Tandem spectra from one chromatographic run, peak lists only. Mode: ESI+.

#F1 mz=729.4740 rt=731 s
* 60.055/4
* 173.116/3
* 287.169/2
* 303.070/2
* 461.307/2
* 466.339/2
* 490.060/2
* 574.681/2
* 624.890/2
* 631.886/2
* 633.500/2
* 666.131/2
* 689.965/2
* 699.985/3
* 700.946/3
* 708.795/2
* 729.480/100

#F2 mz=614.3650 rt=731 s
* 89.061/63
* 117.093/73
* 134.088/27
* 176.040/42
* 177.112/54
* 211.104/100
* 244.175/32
* 283.256/24
* 292.196/35
* 332.893/36
* 342.116/23
* 343.213/29
* 354.662/88
* 381.182/42
* 383.320/37
* 409.191/24
* 413.198/51
* 436.260/23
* 473.223/27
* 551.023/27
* 575.269/31
* 578.457/64
* 579.658/28
* 582.875/31
* 584.878/55
* 585.382/77
* 585.887/36
* 592.403/54
* 597.413/26
* 601.431/37
* 603.702/53

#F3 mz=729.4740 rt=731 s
* 135.064/40
* 228.169/48
* 363.363/40
* 399.309/56
* 446.185/38
* 471.250/50
* 475.967/38
* 561.089/40
* 562.306/42
* 584.433/42
* 616.681/38
* 626.093/48
* 639.464/36
* 647.951/44
* 688.464/52
* 691.461/38
* 700.964/36
* 700.994/94
* 701.473/100
* 711.467/42
* 720.992/40
* 724.853/80

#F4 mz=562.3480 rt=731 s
* 144.079/91
* 478.517/100

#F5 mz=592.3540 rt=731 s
* 133.088/67
* 139.150/30
* 142.132/29
* 177.108/29
* 186.080/33
* 194.127/64
* 195.109/33
* 207.043/29
* 207.094/49
* 227.179/32
* 248.940/57
* 294.904/54
* 321.831/29
* 347.157/30
* 348.996/100
* 481.246/32
* 561.228/42
* 563.375/65

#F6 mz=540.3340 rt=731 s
* 88.047/34
* 88.924/41
* 101.065/39
* 103.074/36
* 115.093/58
* 117.088/36
* 123.035/100
* 128.071/31
* 133.090/42
* 134.089/31
* 177.110/41
* 178.993/39
* 217.169/32
* 229.076/47
* 270.093/39
* 303.220/32
* 319.185/34
* 327.204/68
* 357.050/64
* 364.096/32
* 365.116/39
* 387.212/69
* 423.741/51
* 425.306/32
* 431.277/34
* 437.237/36
* 441.801/99
* 442.268/41
* 446.786/32
* 458.337/32
* 463.881/32
* 490.126/34
* 503.252/42
* 512.342/39
* 531.939/32

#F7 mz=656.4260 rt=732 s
* 107.963/48
* 117.087/43
* 131.074/45
* 133.087/53
* 133.093/60
* 267.069/64
* 284.259/50
* 295.235/57
* 330.858/43
* 337.236/52
* 342.243/43
* 361.077/100
* 364.224/55
* 423.939/93
* 469.354/43
* 482.318/55
* 530.281/43
* 546.375/79
* 562.372/43
* 573.493/60
* 584.109/60
* 584.362/43
* 601.396/43
* 615.270/55
* 617.453/71
* 619.951/81
* 622.358/43

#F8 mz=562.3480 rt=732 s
* 413.335/100

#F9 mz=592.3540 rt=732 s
* 115.071/36
* 117.086/31
* 139.053/33
* 146.059/29
* 160.117/39
* 166.094/29
* 168.021/51
* 185.168/39
* 189.025/69
* 200.138/33
* 219.083/36
* 239.206/33
* 241.224/33
* 246.226/44
* 253.105/39
* 271.272/36
* 293.213/41
* 323.874/29
* 367.276/49
* 457.151/54
* 481.273/29
* 530.408/54
* 545.825/34
* 562.379/36
* 563.367/100
* 563.861/29

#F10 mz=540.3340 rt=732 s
* 80.053/51
* 101.064/60
* 175.101/82
* 266.122/82
* 331.192/51
* 356.223/53
* 357.216/96
* 369.245/69
* 395.231/53
* 408.805/51
* 438.885/60
* 441.804/91
* 448.890/100
* 472.251/89
* 478.327/67
* 523.281/84

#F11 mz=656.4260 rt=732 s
* 89.057/50
* 113.133/42
* 117.090/42
* 129.091/38
* 151.113/77
* 167.174/42
* 198.998/71
* 210.200/92
* 221.142/58
* 225.051/38
* 282.841/38
* 288.185/46
* 297.278/40
* 299.200/77
* 317.714/65
* 335.804/42
* 341.216/42
* 367.209/38
* 378.199/100
* 396.024/60
* 442.367/81
* 449.304/42
* 499.281/38
* 540.361/69
* 551.305/73
* 554.866/54
* 564.408/63
* 572.307/38
* 574.958/65
* 575.925/38
* 585.180/38
* 589.252/40
* 609.337/50
* 617.325/38
* 639.446/42

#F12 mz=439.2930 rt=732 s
* 97.106/40
* 114.088/30
* 131.050/100
* 151.017/59
* 154.034/33
* 187.078/33
* 199.030/40
* 202.037/36
* 202.069/32
* 245.231/29
* 257.083/33
* 279.932/43
* 280.064/33
* 282.216/36
* 287.155/51
* 297.119/54
* 299.230/29
* 310.083/29
* 349.237/46
* 357.145/30
* 367.277/40
* 394.185/29
* 398.192/32
* 398.231/29
* 399.225/52
* 399.261/35

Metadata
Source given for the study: cover crops
Preparation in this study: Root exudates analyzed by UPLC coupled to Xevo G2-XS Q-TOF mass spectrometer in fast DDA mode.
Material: root exudate
Study: CoverCrop RootExudates LCMS/MS DDA
MassIVE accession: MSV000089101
